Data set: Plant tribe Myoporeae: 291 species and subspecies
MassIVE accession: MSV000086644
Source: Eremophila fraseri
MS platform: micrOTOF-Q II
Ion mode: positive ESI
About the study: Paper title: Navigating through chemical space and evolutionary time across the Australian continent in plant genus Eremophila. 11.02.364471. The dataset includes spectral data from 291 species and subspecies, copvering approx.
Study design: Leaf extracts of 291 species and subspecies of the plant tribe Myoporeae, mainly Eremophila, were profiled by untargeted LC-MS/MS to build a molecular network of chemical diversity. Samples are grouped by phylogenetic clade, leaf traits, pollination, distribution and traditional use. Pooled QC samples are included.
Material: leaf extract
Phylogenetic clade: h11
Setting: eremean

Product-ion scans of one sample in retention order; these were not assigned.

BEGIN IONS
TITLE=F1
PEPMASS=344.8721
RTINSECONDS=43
214.917 100
232.927 29
198.938 19
84.959 16
158.929 16
186.923 13
170.927 10
218.910 10
140.929 8
216.933 8
234.958 7
250.937 7
130.930 6
142.916 6
233.934 6
242.886 6
162.917 5
END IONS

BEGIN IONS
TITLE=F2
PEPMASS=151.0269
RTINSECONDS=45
68.981 100
110.008 53
66.019 27
128.020 27
86.992 23
70.979 19
82.012 18
69.983 14
96.988 13
111.009 11
129.019 6
88.989 5
67.018 5
112.005 4
100.025 4
105.003 4
130.017 4
83.013 4
87.994 4
68.016 3
84.008 2
98.984 2
END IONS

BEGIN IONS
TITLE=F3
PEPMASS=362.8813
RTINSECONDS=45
214.917 100
232.929 38
84.959 13
344.872 10
250.941 10
216.951 9
204.924 9
198.946 9
186.918 8
170.944 7
238.916 7
219.961 6
241.988 5
260.312 5
272.900 4
296.890 4
330.923 4
188.137 4
END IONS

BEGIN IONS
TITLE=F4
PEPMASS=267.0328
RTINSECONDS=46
98.974 100
161.013 25
158.996 21
84.959 20
182.964 19
200.972 18
116.984 17
201.977 16
221.037 15
131.001 14
202.972 13
143.001 12
218.990 10
122.074 10
124.997 9
160.011 9
140.915 9
183.970 8
227.010 8
179.019 8
104.106 7
219.990 7
END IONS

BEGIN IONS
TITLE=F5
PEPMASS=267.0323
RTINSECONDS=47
98.975 100
161.013 25
221.035 20
124.991 19
116.985 19
158.996 15
84.957 14
104.106 14
201.971 10
155.001 9
131.002 9
122.071 9
179.042 8
177.009 7
110.972 7
202.969 7
142.999 6
184.961 6
173.010 5
128.991 5
102.994 5
149.015 5
END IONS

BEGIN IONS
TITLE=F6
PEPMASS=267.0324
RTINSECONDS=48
98.975 100
161.010 27
221.032 25
158.996 20
131.002 19
124.989 18
179.023 10
116.986 10
149.013 8
155.001 6
239.041 5
129.990 5
169.010 5
110.972 5
177.007 5
160.005 4
68.962 4
172.020 4
175.018 4
139.002 4
183.960 4
122.072 4
END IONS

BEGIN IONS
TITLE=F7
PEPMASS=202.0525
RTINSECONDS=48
98.975 100
111.020 21
120.024 18
102.014 17
110.973 17
98.013 16
69.033 14
80.002 13
95.007 12
124.993 11
89.005 11
93.010 10
158.997 9
119.017 9
161.013 9
155.015 8
101.004 8
129.030 8
99.018 8
138.037 8
110.010 8
104.012 7
END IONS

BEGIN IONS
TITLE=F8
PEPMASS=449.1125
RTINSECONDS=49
267.038 100
403.113 66
221.033 56
239.046 25
281.056 20
285.049 12
404.116 11
268.054 9
404.166 8
272.069 8
161.006 8
240.048 7
202.067 7
222.031 7
269.039 6
232.018 6
293.061 6
85.026 6
267.241 5
405.120 5
263.055 5
201.051 5
END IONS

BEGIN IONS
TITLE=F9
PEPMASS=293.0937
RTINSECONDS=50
202.061 100
156.037 29
193.056 23
171.040 20
141.030 16
147.030 14
111.020 14
184.047 13
221.031 12
120.024 10
129.030 9
165.047 8
150.032 8
98.973 7
204.058 7
192.044 6
203.062 6
139.039 6
201.055 6
161.019 6
119.018 5
128.978 5
END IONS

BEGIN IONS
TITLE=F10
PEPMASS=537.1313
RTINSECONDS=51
355.054 100
356.060 14
337.044 11
221.032 5
293.055 4
354.111 3
357.069 3
338.036 3
356.122 3
163.041 2
319.033 2
146.058 2
359.131 2
END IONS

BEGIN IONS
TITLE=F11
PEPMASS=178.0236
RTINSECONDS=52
98.975 100
132.045 53
89.006 51
134.095 34
98.010 32
111.018 27
150.092 25
56.965 24
150.057 24
80.004 22
106.066 18
110.976 18
129.036 17
105.017 14
119.017 14
82.978 14
124.991 14
112.991 11
120.026 11
132.088 11
83.047 11
83.001 11
END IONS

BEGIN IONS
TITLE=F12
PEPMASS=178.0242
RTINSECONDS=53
132.043 100
150.055 84
98.973 77
103.054 62
56.963 62
77.037 60
133.060 54
129.032 52
134.096 48
89.008 44
132.082 43
79.053 40
105.069 39
91.054 37
80.003 34
134.120 34
110.975 33
104.055 32
98.014 31
168.061 30
83.048 30
161.064 29
END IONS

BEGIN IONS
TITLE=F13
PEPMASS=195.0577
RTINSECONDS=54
121.064 100
77.038 51
91.054 47
93.070 29
149.059 23
103.054 22
79.053 14
81.033 12
81.070 10
131.048 10
122.069 8
105.069 8
78.043 6
95.045 6
104.058 5
119.048 4
138.031 3
105.042 3
67.057 3
107.046 3
145.037 3
94.064 3
END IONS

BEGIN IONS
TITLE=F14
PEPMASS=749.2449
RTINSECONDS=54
195.065 100
213.075 85
177.055 14
196.068 11
149.060 9
214.080 7
167.070 6
357.118 4
375.130 4
197.080 4
339.106 3
215.089 3
179.069 2
325.115 2
163.057 2
145.051 2
END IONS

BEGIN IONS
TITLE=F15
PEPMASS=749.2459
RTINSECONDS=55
195.065 100
213.075 81
177.053 12
196.068 10
214.080 8
149.060 8
167.070 7
215.088 4
357.116 4
197.080 3
163.063 2
375.126 2
325.112 2
END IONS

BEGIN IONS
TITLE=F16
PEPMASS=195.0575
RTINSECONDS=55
121.065 100
91.055 46
77.038 41
103.054 32
93.071 27
149.061 20
81.069 16
122.070 12
79.054 12
107.048 9
159.044 9
78.043 8
109.063 8
177.054 8
105.073 7
105.043 6
81.033 6
151.085 5
131.051 5
94.072 4
135.078 4
95.051 4
END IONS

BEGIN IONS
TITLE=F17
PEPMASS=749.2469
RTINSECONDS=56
195.065 100
213.076 76
177.053 10
214.079 9
196.070 8
149.061 8
167.070 6
163.060 4
357.118 4
197.076 3
215.089 3
339.108 3
179.068 2
325.114 2
375.135 2
END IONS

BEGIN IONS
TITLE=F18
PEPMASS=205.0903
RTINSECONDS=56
118.064 100
146.060 100
144.080 27
143.071 26
159.090 23
132.081 18
130.067 17
117.056 15
147.060 11
145.082 11
188.074 8
170.078 8
84.079 7
98.974 7
128.060 6
107.050 6
133.080 6
142.064 6
79.053 6
125.044 6
91.053 5
116.082 5
END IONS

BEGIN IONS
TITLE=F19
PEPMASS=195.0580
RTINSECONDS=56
121.064 100
77.038 50
91.054 43
93.069 29
103.055 26
149.060 24
79.054 16
81.068 15
122.068 11
105.066 10
95.050 5
107.049 4
81.033 4
131.044 3
150.062 3
135.082 3
102.042 3
177.056 3
133.060 3
146.041 3
97.062 3
159.044 3
END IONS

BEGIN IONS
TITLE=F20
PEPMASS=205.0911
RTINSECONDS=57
118.065 100
146.062 96
144.081 37
170.059 22
117.065 18
159.094 18
130.065 17
115.056 15
132.081 15
143.075 13
142.066 12
147.065 11
128.060 10
91.055 9
188.069 8
72.047 6
164.074 6
145.082 5
END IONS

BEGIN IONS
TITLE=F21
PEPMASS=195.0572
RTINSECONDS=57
121.065 100
77.038 46
91.055 43
93.069 34
81.069 22
149.058 21
103.057 17
79.053 12
122.066 11
105.069 11
81.034 8
95.049 6
78.041 6
92.056 4
133.069 4
107.049 4
177.053 3
159.047 3
80.057 3
161.054 3
131.057 3
110.973 2
END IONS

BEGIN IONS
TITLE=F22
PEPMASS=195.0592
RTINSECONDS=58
121.066 100
77.039 42
91.054 41
93.070 32
103.054 28
149.061 18
81.069 14
79.054 13
81.032 10
105.068 10
122.070 8
131.050 6
95.049 5
105.039 5
78.041 4
159.045 3
177.052 3
107.052 3
135.079 3
150.060 3
106.067 3
92.060 3
END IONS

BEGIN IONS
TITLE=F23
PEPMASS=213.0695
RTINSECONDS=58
121.067 100
81.070 56
91.054 42
93.069 34
103.053 33
77.039 25
79.057 21
105.071 18
149.063 17
97.027 12
135.081 11
109.064 11
122.070 11
133.063 11
81.034 10
166.085 10
168.101 9
107.074 9
136.087 7
117.070 7
111.047 6
82.071 6
END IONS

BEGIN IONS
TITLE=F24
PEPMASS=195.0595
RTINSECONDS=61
121.064 100
77.038 50
93.069 37
91.054 37
149.059 19
103.054 18
81.069 15
79.054 13
122.065 10
105.070 9
81.032 8
131.052 7
107.050 6
78.053 5
95.083 5
134.036 4
150.077 4
177.050 3
104.057 3
95.050 3
95.017 3
106.069 3
END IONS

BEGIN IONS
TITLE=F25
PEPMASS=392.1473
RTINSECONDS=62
149.060 100
195.063 68
177.054 62
179.070 15
167.077 15
178.055 15
150.065 14
121.066 10
85.027 8
215.091 8
159.042 7
197.077 7
133.065 7
196.073 6
189.031 5
213.080 5
299.133 4
161.062 4
145.052 3
151.057 3
END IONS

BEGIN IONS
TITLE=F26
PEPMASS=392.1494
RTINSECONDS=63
149.061 100
177.055 65
195.067 57
179.071 23
167.072 17
121.061 17
85.026 17
178.056 14
150.061 12
97.029 9
195.116 8
197.093 7
215.090 7
159.037 6
93.070 5
235.017 5
196.070 5
311.045 5
135.082 4
213.073 4
81.034 4
91.039 4
END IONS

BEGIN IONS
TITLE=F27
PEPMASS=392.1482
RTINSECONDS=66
149.060 100
195.065 59
177.055 47
121.064 22
179.072 15
150.065 13
167.070 12
178.056 9
196.069 8
311.048 8
213.085 7
197.081 6
145.049 6
69.032 5
135.081 5
85.029 5
159.040 5
91.038 5
97.032 5
105.070 5
93.068 4
193.053 4
END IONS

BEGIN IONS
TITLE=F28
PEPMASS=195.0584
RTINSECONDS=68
121.064 100
77.038 53
93.070 31
91.055 28
149.058 20
81.069 18
103.057 14
105.070 10
79.052 9
122.067 8
95.047 7
81.033 7
109.062 6
107.045 5
65.040 4
END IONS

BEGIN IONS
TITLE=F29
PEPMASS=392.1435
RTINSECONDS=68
149.059 100
177.055 81
195.065 69
121.064 36
179.071 22
167.072 17
150.062 14
196.070 12
145.050 9
197.081 8
213.078 6
85.031 5
293.040 5
178.064 5
233.010 5
180.073 5
215.088 5
133.067 4
97.035 4
213.109 4
175.037 4
93.069 4
END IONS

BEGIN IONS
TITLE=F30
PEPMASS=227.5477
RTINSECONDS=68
98.976 100
121.062 23
158.994 16
135.022 15
105.067 13
93.068 12
56.963 11
77.038 11
116.985 11
91.054 10
149.061 10
79.054 9
110.976 7
114.098 7
215.067 6
163.042 6
109.025 6
131.046 6
159.043 6
68.053 5
81.067 5
END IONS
